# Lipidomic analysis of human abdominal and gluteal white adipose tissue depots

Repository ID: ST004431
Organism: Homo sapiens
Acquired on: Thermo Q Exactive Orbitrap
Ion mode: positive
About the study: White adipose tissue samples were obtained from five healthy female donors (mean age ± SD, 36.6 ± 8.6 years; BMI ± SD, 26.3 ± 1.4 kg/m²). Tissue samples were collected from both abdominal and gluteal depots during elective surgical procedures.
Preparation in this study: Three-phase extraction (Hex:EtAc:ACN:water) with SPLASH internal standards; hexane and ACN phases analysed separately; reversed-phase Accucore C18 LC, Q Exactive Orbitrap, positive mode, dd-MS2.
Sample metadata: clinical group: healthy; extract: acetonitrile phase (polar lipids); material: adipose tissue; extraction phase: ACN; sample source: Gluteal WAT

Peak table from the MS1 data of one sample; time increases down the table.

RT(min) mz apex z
19.12 372.1668 5.6e4 -
19.16 1142.3705 3.5e5 1
19.16 356.2893 6.6e4 -
19.16 408.9195 5.6e4 -
19.16 544.4244 5.4e4 -
19.16 642.5329 5.2e4 -
19.16 415.1067 5.1e4 -
19.21 832.7406 1.6e5 1
19.21 837.6944 1.3e5 -
19.21 648.4637 6.7e4 -
19.21 507.8606 5.8e4 -
19.30 325.2377 7.1e4 -
19.30 760.6519 7.0e4 -
19.30 561.1109 6.9e4 -
19.30 460.9254 6.6e4 -
19.34 858.7572 7.7e4 -
19.38 780.7089 2.7e5 1
19.38 785.6642 2.4e5 1
19.38 558.5105 6.3e4 -
19.38 295.2126 5.2e4 -
19.43 811.6808 2.5e5 1
19.43 922.7884 1.7e5 1
19.43 927.7430 1.6e5 1
19.43 507.1392 8.8e4 -
19.43 918.8132 6.8e4 -
19.48 806.7248 2.8e5 1
19.48 906.7752 7.7e4 -
19.48 832.2420 6.6e4 -
19.48 908.7913 6.4e4 -
19.48 252.0507 6.0e4 -
19.56 541.4512 5.4e4 -
19.56 637.4691 5.3e4 -
19.61 893.7003 5.3e5 1
19.61 786.6029 2.6e5 -
19.61 958.8442 1.1e5 1
19.61 924.7893 8.7e4 -
19.61 929.7450 7.2e4 -
19.61 752.7926 6.1e4 -
19.61 255.1960 5.9e4 -
19.61 251.1646 5.8e4 -
